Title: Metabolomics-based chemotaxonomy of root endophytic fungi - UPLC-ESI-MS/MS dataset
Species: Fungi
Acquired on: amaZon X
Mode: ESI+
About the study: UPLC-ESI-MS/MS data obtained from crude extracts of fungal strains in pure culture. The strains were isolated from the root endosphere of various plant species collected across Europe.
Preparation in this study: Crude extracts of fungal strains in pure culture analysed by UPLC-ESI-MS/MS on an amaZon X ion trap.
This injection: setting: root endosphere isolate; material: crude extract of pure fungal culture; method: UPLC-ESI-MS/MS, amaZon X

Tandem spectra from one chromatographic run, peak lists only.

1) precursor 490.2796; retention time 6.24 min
'246.9595','356'
'248.9889','240'
'264.8889','218'
'418.0399','999'
'428.8982','223'
'435.9941','226'
'452.0519','218'
'454.0473','228'
'454.9768','269'
'458.0253','433'
'470.0426','783'
'471.0536','414'
'472.0330','895'
'473.0040','881'

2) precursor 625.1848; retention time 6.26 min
'356.8969','342'
'368.8835','113'
'389.9839','114'
'488.0959','114'
'534.9932','133'
'553.0765','444'
'554.1006','125'
'588.1403','156'
'589.1578','248'
'590.1052','157'
'605.1687','480'
'606.1593','336'
'607.1473','999'
'608.1040','269'

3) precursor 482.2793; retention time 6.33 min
'251.9643','88'
'323.9759','125'
'355.9983','283'
'366.0228','131'
'380.9524','230'
'395.9994','432'
'396.9860','98'
'409.9968','124'
'420.0127','90'
'423.0371','79'
'424.9564','999'
'425.9738','291'
'437.9755','214'
'465.0033','102'

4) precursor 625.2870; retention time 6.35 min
'313.0433','202'
'356.9782','200'
'536.1901','175'
'551.2142','148'
'553.0734','174'
'554.0646','149'
'578.1825','199'
'588.1790','258'
'589.0911','278'
'605.0979','562'
'606.0884','538'
'606.5969','173'
'607.1614','999'
'608.1858','294'

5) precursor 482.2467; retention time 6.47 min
'232.9866','314'
'392.9981','266'
'408.9021','892'
'409.1993','203'
'410.0591','283'
'419.9427','213'
'422.9605','420'
'435.9419','202'
'437.0140','204'
'441.0326','267'
'461.9941','763'
'463.0104','740'
'464.1375','254'
'465.0115','999'

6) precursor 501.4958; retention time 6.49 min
'179.0355','182'
'191.0228','196'
'209.0364','999'
'210.0227','106'
'233.0213','106'
'238.8568','121'
'250.9913','505'
'294.9218','227'
'423.0248','90'
'440.9953','110'
'465.0225','78'
'473.0157','169'
'483.0689','921'
'484.0715','260'

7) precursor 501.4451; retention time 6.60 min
'163.0001','62'
'179.0219','141'
'190.9839','82'
'208.9576','662'
'210.0019','48'
'232.9762','96'
'250.9675','536'
'251.9524','90'
'423.0476','123'
'424.0302','58'
'441.0487','93'
'465.0284','47'
'483.0627','999'
'484.0634','250'

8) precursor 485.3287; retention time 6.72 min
'189.0033','101'
'217.0213','131'
'235.0036','999'
'236.0060','152'
'410.9724','22'
'467.0536','36'

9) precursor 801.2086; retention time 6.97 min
'272.9921','139'
'317.0377','190'
'505.1039','503'
'506.1298','79'
'507.0565','999'
'533.0833','73'
'534.0143','45'
'545.0905','54'
'575.1688','44'
'735.3151','54'
'781.1834','114'
'781.4766','48'
'782.3179','113'
'783.3793','45'

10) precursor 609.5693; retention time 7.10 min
'218.9757','97'
'340.9453','24'
'408.9598','69'
'410.0838','27'
'450.9962','624'
'452.0082','175'
'469.0317','105'
'501.0579','22'
'549.1493','51'
'550.0877','61'
'573.1235','58'
'574.0816','29'
'591.1278','999'
'592.1248','336'

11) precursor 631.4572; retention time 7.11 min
'272.9427','107'
'418.9395','61'
'491.0192','193'
'492.0685','49'
'533.0791','291'
'534.0812','62'
'535.0857','41'
'559.0476','999'
'560.0562','290'
'561.0590','97'
'612.1456','44'
'613.1601','198'
'614.1594','80'
'615.1430','23'

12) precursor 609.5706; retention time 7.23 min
'218.9993','101'
'450.9955','330'
'452.0443','59'
'467.0506','55'
'469.0231','151'
'519.0558','57'
'537.0264','66'
'549.0607','70'
'573.1224','92'
'574.0525','61'
'589.0819','148'
'590.1725','189'
'591.1298','999'
'592.1296','349'

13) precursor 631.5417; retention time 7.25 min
'272.9576','115'
'418.9016','140'
'490.9523','139'
'533.0593','305'
'535.1478','112'
'557.1468','206'
'559.0573','999'
'560.0939','355'
'561.0629','521'
'601.1116','147'
'611.1595','403'
'612.1773','502'
'613.1511','371'
'614.1783','289'

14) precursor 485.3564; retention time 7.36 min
'188.9859','91'
'216.9941','85'
'233.0394','101'
'235.0018','999'
'236.0354','98'
'274.9760','55'
'404.9452','48'
'411.0332','42'
'423.0121','83'
'440.9648','55'
'465.0859','365'
'466.0313','125'
'467.0056','131'
'468.0228','44'

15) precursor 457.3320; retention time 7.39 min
'154.0165','154'
'171.9688','221'
'181.9642','135'
'232.9730','635'
'239.0079','154'
'343.9911','128'
'402.0391','163'
'420.0222','343'
'421.0116','242'
'422.0383','167'
'436.9664','211'
'438.0410','529'
'438.9842','999'
'440.0231','431'

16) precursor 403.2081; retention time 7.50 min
'140.9975','56'
'178.9388','40'
'232.9550','180'
'233.9568','28'
'244.9657','44'
'251.0270','22'
'304.9616','34'
'330.9608','39'
'384.9447','999'
'385.9621','202'

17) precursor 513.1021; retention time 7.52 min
'178.9430','104'
'244.9902','184'
'260.9827','110'
'397.0314','196'
'423.0020','307'
'439.0234','111'
'440.0637','116'
'440.9060','238'
'477.0409','632'
'478.0325','225'
'482.9693','115'
'493.0884','317'
'495.0245','999'
'496.0747','385'

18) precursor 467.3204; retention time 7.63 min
'232.9584','52'
'234.9459','51'
'384.9518','999'
'385.9823','297'
'406.9718','26'
'425.0143','35'
'449.0138','111'
'450.0250','36'

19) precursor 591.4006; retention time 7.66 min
'340.9699','119'
'382.9509','67'
'409.1372','93'
'449.0275','286'
'451.0187','999'
'452.0404','353'
'519.0426','122'
'531.0511','245'
'532.0969','93'
'549.1198','114'
'571.2017','179'
'572.2140','122'
'573.1210','488'
'574.1035','199'

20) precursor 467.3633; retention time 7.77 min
'189.0158','79'
'216.9729','80'
'232.9871','587'
'234.0312','54'
'235.0320','442'
'236.0293','93'
'384.9565','118'
'407.0649','73'
'421.0748','92'
'424.9766','141'
'430.9687','50'
'439.0048','46'
'449.0316','999'
'450.0256','275'

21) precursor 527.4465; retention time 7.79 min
'179.0268','109'
'223.0096','111'
'233.0322','148'
'235.0052','130'
'250.9882','195'
'445.1041','108'
'455.0272','164'
'466.9863','235'
'491.1361','482'
'492.0975','164'
'507.0484','262'
'508.0685','135'
'509.0944','999'
'510.0703','301'

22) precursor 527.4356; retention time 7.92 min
'272.9531','275'
'275.0048','449'
'441.0015','273'
'452.9774','371'
'465.0598','204'
'483.0776','298'
'483.9807','352'
'495.0549','489'
'495.9801','465'
'507.0451','442'
'508.0168','412'
'509.0885','999'
'509.9014','309'
'510.1503','203'

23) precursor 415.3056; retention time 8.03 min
'117.0195','73'
'119.0392','999'
'119.9952','72'
'126.8772','30'
'133.0561','106'
'144.9635','46'
'186.9102','23'
'246.9553','93'
'258.9121','52'
'276.9259','224'
'278.9738','67'
'294.8995','240'
'396.9783','127'
'398.0518','39'

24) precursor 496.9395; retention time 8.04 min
'295.0124','58'
'295.9179','26'
'397.0959','44'
'398.0659','23'
'414.0325','21'
'414.9588','999'
'416.0056','835'
'416.9560','141'
'424.0599','32'
'448.4592','21'
'465.0616','38'

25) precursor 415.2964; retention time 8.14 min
'117.0855','45'
'119.0743','999'
'120.0127','51'
'126.9641','53'
'133.0463','180'
'232.9623','67'
'246.8963','70'
'259.0396','37'
'276.9572','148'
'278.9153','62'
'294.9319','306'
'394.9913','138'
'395.9294','30'
'396.9861','155'

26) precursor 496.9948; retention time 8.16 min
'414.7286','314'
'415.0613','256'
'415.6694','150'
'415.9823','999'
'416.9252','139'
'422.9121','394'
'436.9670','299'
'449.0773','160'
'451.0055','737'
'452.0139','194'
'460.9989','221'
'477.0449','222'
'478.0757','157'
'479.0184','485'

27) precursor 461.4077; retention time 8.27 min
'181.0424','22'
'235.0066','999'
'236.0126','118'
'248.9832','467'
'249.9779','40'
'263.0099','28'
'386.9849','31'
'415.1181','40'
'416.2086','21'
'441.0157','54'
'443.0921','359'
'444.0470','94'

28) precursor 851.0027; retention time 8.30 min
'356.9717','196'
'384.9854','123'
'410.9762','401'
'436.9737','999'
'461.2071','176'
'488.9764','114'
'515.1072','446'
'599.2285','148'
'652.1843','599'
'653.2218','236'
'776.3190','121'
'830.2510','213'
'831.3688','200'
'832.3721','367'

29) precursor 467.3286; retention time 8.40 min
'188.9955','324'
'189.9668','35'
'217.0156','999'
'218.0421','149'
'449.0176','335'
'450.0366','96'

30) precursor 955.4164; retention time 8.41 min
'272.9901','168'
'273.9958','25'
'416.9980','25'
'487.1608','96'
'488.2219','33'
'488.5557','45'
'489.0445','999'
'490.0311','256'
'491.0518','35'

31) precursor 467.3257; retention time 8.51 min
'188.9931','288'
'190.0313','28'
'217.0009','999'
'218.0210','159'
'233.0231','27'
'351.0254','24'
'376.9529','37'
'449.0192','339'
'450.0412','123'

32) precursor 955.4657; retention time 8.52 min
'272.9946','115'
'449.1722','27'
'471.1072','35'
'487.0827','220'
'488.0709','87'
'489.0153','999'
'490.0811','30'
'505.1283','23'
'539.0386','25'
'540.1022','47'
'716.2092','22'
'925.3495','23'
'935.3705','27'
'936.1821','31'

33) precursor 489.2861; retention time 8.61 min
'188.9471','301'
'216.9978','384'
'235.0060','163'
'260.9240','137'
'262.9662','359'
'264.8981','146'
'272.9555','999'
'443.1394','214'
'455.9291','121'
'459.0875','432'
'469.0222','209'
'470.1006','268'
'471.0471','685'
'472.1383','207'

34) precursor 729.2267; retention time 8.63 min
'298.9830','102'
'449.1526','227'
'450.1721','373'
'451.1084','999'
'452.1041','224'
'453.0932','39'
'655.1751','21'
'709.1619','22'
'710.1944','32'

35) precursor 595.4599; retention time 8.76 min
'326.9875','248'
'327.9987','82'
'413.0109','135'
'414.0362','56'
'437.0557','335'
'438.0792','105'
'455.0183','438'
'456.0345','125'
'479.1467','37'
'559.1232','173'
'560.1359','83'
'576.1710','37'
'577.1331','999'
'578.0776','185'

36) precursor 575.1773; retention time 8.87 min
'298.9653','999'
'300.0157','85'
'362.9915','235'
'364.0598','81'
'380.9727','84'
'493.0692','116'
'500.9522','109'
'531.0903','131'
'544.0715','122'
'555.1622','203'
'555.9827','111'
'556.2189','86'
'557.1970','226'
'558.1749','194'

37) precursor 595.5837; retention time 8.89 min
'326.9439','248'
'366.4280','90'
'371.0129','94'
'451.0979','147'
'455.0138','475'
'456.0711','88'
'547.0354','175'
'548.0427','199'
'559.0099','244'
'560.0671','202'
'575.1477','209'
'576.2612','119'
'577.1183','999'
'578.1841','237'

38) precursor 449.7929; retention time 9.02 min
'189.0859','38'
'199.0108','49'
'204.9849','67'
'216.9790','95'
'233.0047','999'
'233.9981','127'
'234.9693','86'
'238.9976','46'
'403.0682','39'
'407.0426','76'
'420.9721','64'
'431.0241','581'
'432.0164','160'
'433.0627','71'

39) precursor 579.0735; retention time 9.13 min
'298.9710','59'
'300.0331','24'
'301.0200','144'
'327.0462','40'
'437.0364','255'
'438.0516','72'
'439.1080','25'
'559.1466','999'
'560.1166','335'
'561.1489','89'

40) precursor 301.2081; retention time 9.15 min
'198.8186','459'
'212.9901','248'
'230.9506','894'
'231.8654','311'
'259.0209','276'
'273.0843','431'
'280.9572','999'
'283.1150','178'

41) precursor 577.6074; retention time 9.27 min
'298.9220','404'
'311.1284','119'
'366.9638','137'
'380.9703','150'
'437.0483','210'
'495.0720','119'
'505.1371','268'
'506.0728','175'
'546.0972','140'
'557.2314','266'
'558.1628','198'
'558.8034','133'
'559.1194','999'
'560.1677','369'

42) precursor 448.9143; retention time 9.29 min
'217.0255','214'
'223.0330','137'
'232.9848','324'
'234.9803','999'
'236.0177','165'
'237.0147','252'
'237.9801','58'
'253.0446','72'
'403.0320','98'
'404.9918','54'
'429.0660','366'
'430.0644','108'
'431.0714','997'
'432.0700','325'

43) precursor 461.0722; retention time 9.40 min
'199.0794','271'
'221.0091','502'
'234.9938','441'
'249.0006','211'
'262.9331','759'
'264.9802','162'
'387.0313','944'
'388.0079','257'
'389.0643','170'
'425.1031','148'
'440.9580','193'
'442.0282','148'
'443.0579','999'
'444.0696','291'

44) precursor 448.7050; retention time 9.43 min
'194.9817','180'
'203.0209','88'
'217.0260','144'
'221.0226','275'
'223.0272','262'
'232.9975','190'
'234.9971','713'
'236.9887','259'
'376.9597','156'
'403.1045','113'
'429.0474','414'
'430.1634','108'
'431.0355','999'
'432.0582','227'

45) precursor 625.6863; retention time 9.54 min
'198.9106','274'
'242.9850','187'
'271.0260','291'
'286.9828','536'
'302.9053','121'
'315.0057','149'
'330.9214','136'
'347.0010','133'
'375.0401','837'
'390.9770','381'
'419.0340','236'
'513.0898','999'
'514.1472','234'
'553.1444','329'

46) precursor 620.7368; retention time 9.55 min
'233.1205','43'
'235.0101','32'
'277.0811','150'
'299.0227','30'
'308.9890','39'
'321.0216','141'
'322.0411','37'
'491.0881','178'
'492.0009','33'
'515.2369','56'
'559.2909','49'
'603.2789','999'
'603.8450','31'
'604.2517','214'

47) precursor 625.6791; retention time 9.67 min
'198.9620','291'
'242.9696','373'
'270.9697','483'
'286.9846','560'
'331.0114','256'
'348.9708','321'
'375.0247','722'
'391.0294','387'
'513.0927','999'
'553.1752','806'
'554.1505','280'
'575.2264','219'
'605.2151','333'
'607.1823','697'

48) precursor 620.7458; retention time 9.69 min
'235.0100','23'
'277.1379','90'
'321.0471','131'
'402.9830','37'
'425.0786','37'
'491.1098','93'
'492.0802','41'
'515.2519','54'
'559.1933','79'
'560.2057','32'
'602.2966','42'
'602.6819','47'
'603.2776','999'
'604.2719','224'

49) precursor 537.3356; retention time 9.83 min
'222.9638','404'
'227.0014','301'
'286.9697','999'
'295.9709','984'
'298.9307','232'
'313.9966','286'
'424.9790','820'
'434.9274','289'
'454.0429','218'
'475.0392','407'
'508.1203','232'
'516.6713','266'
'516.9777','633'
'519.1097','224'

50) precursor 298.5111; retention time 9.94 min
'148.9892','514'
'225.0203','380'
'227.9249','295'
'255.1779','999'
'270.2300','144'
'282.7678','345'

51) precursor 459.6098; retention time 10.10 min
'181.0670','232'
'235.0022','570'
'236.9858','193'
'248.9981','190'
'262.9536','787'
'263.9346','161'
'342.9858','145'
'386.9818','629'
'415.1638','147'
'422.0342','323'
'439.9854','999'
'441.0462','854'
'442.0518','285'
'443.0706','538'

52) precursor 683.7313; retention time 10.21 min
'242.9438','156'
'270.9236','124'
'287.0088','170'
'331.0132','176'
'374.9856','92'
'419.0279','410'
'420.0745','120'
'435.0511','143'
'463.0637','133'
'557.2054','401'
'558.0906','83'
'597.2552','999'
'598.2317','345'
'611.3285','86'

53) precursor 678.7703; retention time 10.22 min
'291.0686','191'
'292.1038','26'
'298.9492','24'
'315.0570','28'
'317.0850','27'
'335.0622','58'
'342.9960','33'
'352.9973','27'
'469.0971','25'
'535.1757','31'
'573.2961','49'
'617.2858','39'
'661.3387','999'
'662.3437','142'

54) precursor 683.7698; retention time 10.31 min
'242.9606','94'
'287.0091','138'
'330.9875','198'
'390.9579','108'
'419.0048','415'
'435.0128','179'
'463.0836','194'
'557.1442','544'
'558.1505','162'
'597.2194','999'
'598.2160','347'
'611.2427','88'
'663.2909','109'
'664.2870','97'

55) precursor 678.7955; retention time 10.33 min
'235.0031','66'
'255.0480','42'
'291.0824','184'
'292.0553','36'
'299.0524','29'
'335.0213','77'
'336.0941','31'
'467.1501','29'
'535.1997','84'
'573.2717','71'
'617.3119','52'
'660.2166','33'
'661.3400','999'
'662.3511','213'

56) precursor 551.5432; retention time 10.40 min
'198.9585','126'
'242.9931','75'
'271.0688','67'
'287.0122','258'
'310.0370','76'
'331.0551','209'
'425.0553','999'
'426.0250','183'
'453.0360','71'
'465.0434','677'
'466.0595','138'
'467.0740','75'
'479.0316','85'
'532.1020','113'

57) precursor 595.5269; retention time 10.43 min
'218.9848','999'
'219.9669','143'
'242.9917','121'
'330.9891','141'
'443.0677','142'
'452.9812','85'
'454.0610','93'
'455.0178','742'
'455.9914','226'
'469.0052','381'
'509.1088','267'
'575.0893','126'
'576.0858','91'
'577.1018','330'

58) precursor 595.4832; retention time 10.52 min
'218.9738','999'
'219.8976','160'
'330.9287','228'
'380.9893','186'
'443.0551','354'
'453.0814','190'
'455.0083','829'
'455.9889','174'
'469.0257','395'
'479.0849','181'
'480.0683','190'
'509.0852','396'
'535.1631','168'
'577.0007','180'

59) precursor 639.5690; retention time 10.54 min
'335.9618','399'
'366.8069','400'
'375.0520','912'
'396.9549','622'
'498.9939','662'
'513.0790','959'
'553.1493','898'
'554.1582','448'
'557.1162','482'
'591.2369','645'
'595.1455','999'
'606.2405','410'
'619.3640','396'
'621.1641','528'

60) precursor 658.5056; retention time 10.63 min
'405.0750','466'
'406.0977','121'
'407.0734','47'
'566.2811','38'
'567.1388','51'
'584.2803','606'
'585.2872','119'
'610.0503','36'
'610.3166','35'
'638.2274','62'
'638.4247','49'
'639.1982','56'
'640.3338','999'
'641.2499','347'

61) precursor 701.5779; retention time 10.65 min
'263.0089','33'
'449.0970','999'
'450.0940','200'
'459.0855','108'
'461.0739','174'
'475.1343','66'
'477.1006','68'
'487.1257','114'
'489.0725','81'
'491.1400','65'
'503.0776','47'
'681.2844','48'
'684.2193','39'
'685.3943','47'

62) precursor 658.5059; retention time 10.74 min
'220.9415','118'
'308.9900','110'
'315.1218','225'
'405.0485','339'
'406.0434','147'
'433.0306','123'
'443.1023','118'
'447.0859','183'
'459.1019','304'
'639.2197','111'
'640.2062','164'
'640.9802','155'
'641.3869','999'
'642.3591','311'

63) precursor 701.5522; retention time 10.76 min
'449.0983','704'
'450.1688','238'
'459.1021','589'
'460.0530','288'
'461.0459','999'
'475.1334','335'
'477.0930','489'
'487.0530','708'
'489.1877','397'
'503.1235','310'
'655.2855','243'
'656.2897','245'
'685.3473','806'
'699.4017','379'

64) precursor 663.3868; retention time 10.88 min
'449.0721','664'
'451.0949','220'
'462.0410','222'
'476.1271','221'
'480.9937','208'
'535.1089','230'
'543.2106','607'
'548.0892','266'
'551.2789','310'
'589.2191','999'
'590.2976','322'
'607.2867','252'
'644.1932','466'
'645.3525','387'

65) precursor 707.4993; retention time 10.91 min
'218.9561','162'
'380.9338','582'
'419.1404','139'
'461.0166','149'
'462.1437','138'
'465.0815','239'
'467.1223','190'
'479.0664','140'
'493.1803','430'
'494.1570','202'
'525.1401','285'
'624.1447','123'
'687.3135','999'
'688.3160','443'

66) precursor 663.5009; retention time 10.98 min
'405.0985','268'
'434.9395','302'
'446.9578','261'
'449.0433','451'
'451.0303','599'
'481.0878','902'
'543.2665','313'
'551.2029','637'
'607.2933','273'
'609.3032','501'
'643.3221','338'
'644.1813','748'
'645.3036','999'
'646.0991','366'

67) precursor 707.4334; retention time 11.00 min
'380.9312','999'
'381.8859','161'
'419.0350','232'
'461.2337','81'
'465.1633','76'
'479.0318','108'
'493.0479','208'
'525.0871','71'
'636.2526','91'
'659.3002','131'
'687.2477','235'
'688.1931','245'
'689.2468','199'
'690.4117','94'

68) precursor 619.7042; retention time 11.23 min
'316.9439','47'
'415.0619','51'
'416.0849','126'
'437.0059','91'
'499.1614','229'
'500.2243','86'
'511.3528','67'
'555.2834','85'
'575.2893','140'
'576.3043','57'
'597.3685','325'
'598.3154','698'
'599.3453','999'
'600.3550','143'

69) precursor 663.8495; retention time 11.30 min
'419.0364','59'
'433.1252','92'
'434.0440','49'
'481.0913','58'
'495.0133','61'
'543.2627','999'
'544.2076','203'
'551.2275','79'
'552.2236','52'
'581.1680','68'
'583.3266','54'
'643.2391','65'
'644.1855','90'
'645.3904','74'

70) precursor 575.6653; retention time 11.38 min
'299.0683','699'
'349.1354','312'
'351.0590','999'
'446.1418','580'
'447.2387','353'
'471.2100','301'
'488.9249','429'
'493.0838','286'
'494.0128','384'
'506.2094','341'
'513.1456','681'
'534.9055','392'
'556.3204','530'
'558.1014','320'

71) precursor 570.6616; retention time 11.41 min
'177.0333','41'
'264.9948','33'
'271.0541','62'
'315.1329','43'
'371.0191','158'
'372.0348','46'
'465.2206','58'
'509.2722','37'
'552.6433','28'
'553.2697','999'
'554.3082','249'

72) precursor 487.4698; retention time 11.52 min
'167.0845','737'
'206.9904','846'
'211.0016','557'
'234.9471','823'
'238.9593','532'
'247.0580','782'
'316.8140','973'
'358.9569','613'
'425.0869','999'
'444.2608','831'
'452.0227','544'
'452.9383','517'
'455.0611','543'
'470.3100','717'

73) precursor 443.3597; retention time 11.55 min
'171.9317','107'
'186.0856','53'
'192.9443','71'
'195.9379','93'
'199.0218','59'
'228.0844','129'
'248.9548','94'
'250.9523','97'
'269.0635','84'
'270.1030','61'
'276.9669','69'
'405.0433','243'
'423.0559','999'
'424.0306','79'

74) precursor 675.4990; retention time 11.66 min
'431.1089','242'
'432.1080','119'
'433.1125','554'
'434.1145','127'
'449.1178','999'
'450.1304','247'
'461.1071','232'
'463.1167','391'
'464.2058','74'
'477.0921','106'
'601.2010','283'
'602.2073','122'
'655.3478','71'
'657.3533','88'

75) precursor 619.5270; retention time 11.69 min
'405.1167','73'
'485.0259','24'
'599.2538','46'
'601.2169','999'
'602.1726','500'
'603.1924','118'

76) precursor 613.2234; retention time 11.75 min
'235.0714','50'
'294.9721','26'
'306.9881','58'
'397.0061','25'
'410.9181','28'
'531.1093','999'
'531.6045','46'
'532.1270','391'
'533.0518','122'
'594.2559','25'

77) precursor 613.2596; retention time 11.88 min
'371.0381','123'
'382.7933','103'
'531.0590','599'
'532.0920','999'
'533.0755','423'
'553.1185','87'
'556.0897','102'
'563.3965','89'
'567.4225','141'
'579.1469','115'
'593.2000','137'
'594.3187','130'
'595.1824','287'
'597.2168','122'

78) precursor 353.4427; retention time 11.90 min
'217.0115','69'
'235.0170','372'
'261.0972','999'
'334.8848','59'
'335.8964','566'

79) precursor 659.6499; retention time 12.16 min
'234.9964','102'
'249.0005','125'
'319.0452','57'
'415.1055','91'
'417.1004','57'
'431.1125','124'
'433.0926','999'
'434.0988','292'
'443.1217','182'
'445.1313','140'
'447.1369','512'
'448.1034','160'
'641.3564','180'
'642.4012','53'

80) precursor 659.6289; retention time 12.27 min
'235.0646','126'
'249.0008','133'
'415.0764','83'
'417.1816','98'
'419.1215','97'
'431.0476','334'
'433.0893','999'
'434.1508','144'
'443.0950','210'
'445.1136','235'
'447.0711','423'
'448.1368','124'
'463.1463','70'
'641.3107','129'

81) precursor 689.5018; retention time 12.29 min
'249.0196','94'
'445.1443','229'
'446.1467','109'
'447.1467','65'
'449.1130','173'
'459.1059','172'
'461.1610','161'
'463.1089','82'
'475.1719','73'
'477.1649','999'
'478.1604','177'
'669.3890','271'
'670.3831','90'
'671.3843','192'

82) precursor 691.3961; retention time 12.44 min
'267.1281','118'
'445.1689','116'
'447.0562','125'
'449.0179','110'
'461.0774','346'
'475.1328','102'
'477.1169','733'
'478.1257','181'
'481.1959','180'
'647.3798','122'
'659.3575','107'
'670.4567','272'
'671.3268','999'
'672.4337','276'

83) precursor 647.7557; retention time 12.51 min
'221.2485','233'
'235.0403','403'
'392.9907','213'
'419.1402','241'
'433.0904','999'
'435.0488','602'
'437.0510','620'
'450.1468','198'
'565.2203','291'
'603.3951','346'
'605.6473','200'
'627.4167','308'
'628.3000','559'
'629.2626','209'

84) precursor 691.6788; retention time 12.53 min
'234.9871','99'
'433.1040','154'
'445.1016','425'
'447.1314','290'
'448.2084','108'
'461.0915','482'
'462.2135','100'
'463.0683','225'
'477.1563','999'
'478.1938','290'
'479.1758','117'
'659.3741','255'
'671.3877','227'
'672.3392','106'

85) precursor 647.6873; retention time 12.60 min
'417.1665','107'
'419.1964','243'
'420.1635','121'
'431.0658','999'
'432.0600','269'
'433.1159','650'
'434.1092','182'
'435.0887','401'
'436.0392','111'
'449.1776','203'
'587.3492','113'
'627.3997','247'
'629.2727','332'
'645.4872','117'

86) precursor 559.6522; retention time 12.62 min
'280.0248','83'
'300.8968','106'
'344.9591','51'
'427.9902','98'
'444.3665','126'
'447.3033','273'
'477.1650','999'
'477.8970','75'
'492.3337','118'
'498.9280','98'
'512.0526','115'
'513.8968','137'
'540.2935','117'
'542.1154','73'

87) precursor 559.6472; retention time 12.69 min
'282.8666','200'
'354.9375','199'
'426.0542','136'
'474.9103','232'
'475.9555','165'
'476.8899','331'
'477.1588','999'
'478.0013','323'
'478.2951','190'
'478.6813','180'
'511.0889','202'
'515.2006','363'
'539.1837','167'
'539.9888','138'

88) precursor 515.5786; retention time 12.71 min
'188.9500','176'
'216.9769','523'
'234.9895','999'
'236.0276','124'
'240.1013','108'
'256.1816','113'
'304.9071','150'
'328.0193','104'
'368.9913','104'
'409.0928','112'
'422.3999','664'
'433.0222','148'
'495.1374','164'
'497.3143','134'

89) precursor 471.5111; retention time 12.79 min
'157.8973','605'
'164.8962','306'
'203.9907','392'
'212.9571','393'
'248.1154','368'
'286.8339','346'
'288.0218','508'
'304.0528','999'
'313.3655','467'
'360.8969','526'
'388.9289','635'
'390.9052','408'
'425.0342','922'
'436.1158','435'

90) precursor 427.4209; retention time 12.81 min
'150.9597','541'
'173.8042','693'
'240.1422','964'
'276.9594','489'
'299.2099','397'
'312.1160','779'
'384.4292','598'
'395.0846','362'
'397.1467','471'
'407.0861','730'
'407.9669','999'
'409.2094','407'
'409.9616','403'
'410.2767','465'

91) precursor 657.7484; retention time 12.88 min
'235.0152','116'
'319.0483','38'
'415.0971','142'
'417.1161','61'
'431.0994','999'
'432.0927','205'
'433.0881','795'
'434.0844','177'
'435.0270','39'
'443.1035','163'
'445.1195','396'
'446.0902','49'
'463.1483','39'
'639.3947','69'
